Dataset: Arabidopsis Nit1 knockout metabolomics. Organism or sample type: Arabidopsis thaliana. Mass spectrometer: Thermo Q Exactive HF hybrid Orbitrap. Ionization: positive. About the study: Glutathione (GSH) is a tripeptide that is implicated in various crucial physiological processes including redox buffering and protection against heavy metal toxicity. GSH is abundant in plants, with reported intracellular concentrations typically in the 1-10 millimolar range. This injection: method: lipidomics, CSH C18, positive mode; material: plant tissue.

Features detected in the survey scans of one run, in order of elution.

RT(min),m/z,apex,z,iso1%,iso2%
5.08,199.3957,6.4e5,-,-,-
5.08,350.2548,6.1e5,-,-,-
5.08,905.5071,6.1e5,-,-,-
5.08,392.7784,5.8e5,-,-,-
5.08,436.3426,5.8e5,-,-,-
5.08,907.5186,5.4e5,-,-,-
5.08,712.4902,4.8e5,-,-,-
5.08,144.1748,4.4e5,-,-,-
5.08,209.0810,4.2e5,-,-,-
5.09,324.2172,2.2e6,1,23,-
5.09,824.6252,1.5e6,1,58,-
5.09,366.2643,9.5e5,-,-,-
5.09,247.1669,5.1e5,-,-,-
5.09,228.1052,4.6e5,-,-,-
5.10,214.0777,1.6e6,-,-,-
5.10,236.0741,9.7e5,-,-,-
5.10,156.1133,7.0e5,-,-,-
5.10,258.0979,5.2e5,-,-,-
5.10,188.0551,4.5e5,-,-,-
5.10,817.5229,1.3e6,1,51,-
5.10,509.5043,8.0e5,-,-,-
5.10,395.3677,7.1e5,-,-,-
5.10,966.6207,5.9e5,-,-,-
5.11,744.5547,4.8e6,1,51,-
5.11,738.5051,4.3e6,1,40,14
5.11,872.6386,1.8e6,1,53,-
5.11,586.4391,9.1e5,1,35,-
5.11,823.6052,6.7e5,-,-,-
5.11,200.0740,6.0e5,-,-,-
5.11,832.5828,4.4e5,-,-,-
5.12,141.0005,3.9e6,-,-,-
5.12,924.2701,8.6e5,1,93,74
5.12,202.6468,5.6e5,-,-,-
5.13,803.6295,7.2e5,-,-,-
5.14,179.3781,3.4e6,-,-,-
5.14,732.5538,3.2e6,1,42,-
5.14,717.4520,2.2e6,-,-,-
5.14,179.3832,2.2e6,-,-,-
5.14,554.5151,2.1e6,1,42,-
5.15,717.6217,7.2e5,-,-,-
5.17,196.1487,4.2e6,-,-,-
5.17,196.3936,3.1e6,-,-,-
5.17,923.5172,2.9e6,1,71,37
5.17,196.3995,2.0e6,-,-,-
5.17,196.6445,7.7e5,-,-,-
5.17,922.6422,5.2e5,-,-,-
5.18,895.5219,9.6e5,1,88,48
5.18,196.6499,4.7e5,-,-,-
5.18,806.5676,3.9e6,1,52,11
5.18,840.5868,3.5e6,1,45,19
5.18,341.3054,8.5e5,-,-,-
5.18,184.0735,7.1e5,-,-,-
5.19,814.5601,4.4e6,1,42,13
5.19,619.5305,4.1e6,1,41,10
5.19,756.5542,1.3e6,-,-,-
5.19,601.5190,8.4e5,1,58,-
5.19,335.2583,7.1e5,-,-,-
5.19,644.5340,4.8e5,-,-,-
5.19,981.5911,4.8e5,-,-,-
5.19,146.0635,4.2e5,-,-,-
5.20,556.5305,2.5e6,1,51,-
5.20,764.5221,1.6e6,1,56,-
5.20,462.3945,5.5e5,-,-,-
5.20,185.6313,7.6e5,-,-,-
5.20,478.3896,4.9e5,-,-,-
5.20,185.6364,4.9e5,-,-,-
5.20,894.6218,4.8e5,-,-,-
5.21,827.5642,2.8e6,1,50,17
5.21,580.4938,8.8e5,1,50,-
5.21,801.5498,8.7e5,1,33,-
5.21,643.5302,8.3e5,-,-,-
5.21,765.6182,7.5e5,-,-,-
5.21,892.6503,5.6e5,-,-,-
5.21,757.5571,5.5e5,-,-,-
5.22,986.6789,7.9e5,1,60,35
5.22,991.6341,5.5e5,-,-,-
5.22,214.1057,4.7e5,-,-,-
5.22,778.5956,4.6e5,-,-,-
5.22,585.4304,4.4e5,-,-,-
5.22,792.5622,4.6e5,-,-,-
5.23,131.1625,1.4e6,-,-,-
5.24,749.5337,2.9e6,1,40,-
5.24,226.8765,2.2e6,2,40,-
5.24,836.6370,1.7e6,1,35,-
5.24,227.1271,1.7e6,2,17,-
5.24,226.8837,1.4e6,2,34,-
5.24,994.6279,1.3e6,-,-,-
5.24,227.1343,1.0e6,2,14,-
5.24,475.3785,9.5e5,1,46,-
5.24,996.6294,7.0e5,1,37,-
5.24,481.5544,6.9e5,-,-,-
5.24,551.4254,5.0e5,1,52,-
5.24,850.6547,5.0e5,-,-,-
5.24,1009.6481,4.7e5,1,53,-
5.24,629.2260,4.6e5,-,-,-
5.24,922.5666,4.4e5,-,-,-
5.24,492.4052,4.2e5,1,26,-
5.25,480.5506,1.3e6,-,-,-
5.27,995.6318,9.4e5,-,-,-
5.27,214.0742,5.4e5,-,-,-
5.27,906.5161,4.1e6,-,-,-
5.28,200.0739,8.0e5,-,-,-
5.28,826.5952,7.8e5,1,50,-
5.28,233.1124,5.5e5,-,-,-
5.29,948.6616,2.0e6,1,55,20
5.29,771.5160,1.9e6,1,51,-
5.29,953.6181,2.5e6,1,62,21
5.29,484.4518,1.9e6,1,32,-
5.29,794.5685,7.1e5,1,51,-
5.29,193.1430,4.8e5,-,-,-
5.30,704.5235,3.1e6,1,42,13
5.30,812.6173,2.2e6,1,53,-
5.30,690.5084,1.5e6,1,40,-
5.30,814.5591,1.0e6,-,-,-
5.30,953.5312,8.2e5,1,55,38
5.30,714.5073,8.0e5,-,-,-
5.30,575.5045,7.4e5,1,35,-
5.30,695.4645,5.8e5,1,42,-
5.30,188.0550,5.1e5,-,-,-
5.30,171.1493,4.7e5,-,-,-
5.30,603.5349,4.6e5,-,-,-
5.30,673.4812,4.4e5,-,-,-
5.30,888.5049,4.3e5,-,-,-
5.31,580.4941,2.1e6,1,41,-
5.32,585.4507,4.7e5,-,-,-
5.32,606.5099,3.4e6,1,36,-
5.32,905.5800,2.7e6,1,57,-
5.32,758.5701,2.3e6,1,51,-
5.32,887.5666,1.5e6,1,52,-
5.32,888.6325,1.3e6,1,67,-
5.32,185.6313,1.2e6,-,-,-
5.32,611.4650,8.8e5,1,48,-
5.32,185.6367,8.1e5,-,-,-
5.32,601.5191,7.2e5,1,48,-
5.32,185.8822,5.2e5,-,-,-
5.32,902.6489,4.2e5,-,-,-
5.33,746.5761,1.3e6,1,52,-
5.33,214.1013,1.2e6,-,-,-
5.34,751.5336,1.9e6,-,-,-
5.34,680.5992,1.1e6,1,69,18
5.35,789.5498,4.6e6,1,54,14
5.35,786.6010,3.2e6,1,51,11
5.35,786.5040,8.8e5,1,58,-
5.35,820.5839,7.0e5,1,55,-
5.35,605.5506,7.0e5,1,36,-
5.35,436.3424,6.5e5,-,-,-
5.35,765.6179,6.2e5,1,51,-
5.35,769.4891,5.8e5,-,-,-
5.35,903.5644,5.8e5,1,65,-
5.35,816.6502,4.9e5,-,-,-
5.35,605.5155,4.8e5,-,-,-
5.35,583.4155,4.6e5,-,-,-
5.35,933.5750,4.4e5,1,80,-
5.35,324.2172,2.4e6,1,21,-
5.35,756.5537,1.7e6,1,51,-
5.35,445.3680,1.0e6,1,28,-
5.35,478.3896,5.7e5,-,-,-
5.35,551.4259,4.2e5,-,-,-
5.36,406.7939,9.6e5,2,43,-
5.36,812.5808,7.3e5,1,52,-
5.37,413.2667,7.0e5,1,24,-
5.37,209.0810,4.9e5,-,-,-
5.38,301.1411,2.5e6,1,18,-
5.38,484.4517,1.8e6,1,38,4
5.38,214.1056,4.5e5,-,-,-
5.39,611.5559,1.9e6,1,53,11
5.39,236.1678,1.7e6,1,12,-
5.39,815.5653,1.5e6,1,48,13
5.39,567.4205,1.3e6,1,43,-
5.39,551.5041,9.1e5,-,-,-
5.39,752.5377,8.5e5,1,26,-
5.39,740.5481,5.2e5,1,54,-
5.39,669.5590,5.0e5,1,48,-
5.40,800.6556,6.5e5,-,-,-
5.41,660.5580,3.9e6,1,36,13
5.41,810.6085,2.1e6,1,43,-
5.41,522.5977,1.5e6,1,47,-
5.41,659.5366,1.1e6,-,-,-
5.41,653.4546,1.0e6,1,38,-
5.41,629.5667,1.0e6,1,62,-
5.41,158.1284,7.8e5,-,-,-
5.41,597.4881,7.7e5,1,40,-
5.41,335.2586,5.7e5,-,-,-
5.41,745.5926,5.2e5,-,-,-
5.41,158.1325,4.8e5,-,-,-
5.41,664.6031,4.6e5,-,-,-
5.42,784.5470,4.6e6,1,54,-
5.42,788.6259,3.3e6,1,47,13
5.42,615.4989,2.9e6,1,45,-
5.42,773.5319,1.9e6,1,37,16
5.42,538.5198,6.2e5,1,38,-
5.42,626.5726,5.7e5,-,-,-
5.43,772.0773,5.3e5,-,-,-
5.43,393.2797,5.5e5,-,-,-
5.43,506.4207,4.6e5,-,-,-
5.44,489.3943,1.9e6,1,38,-
5.44,184.0736,1.5e6,-,-,-
5.45,190.1486,3.9e6,2,12,-
5.45,190.3937,2.8e6,-,-,-
5.45,190.3992,1.8e6,-,-,-
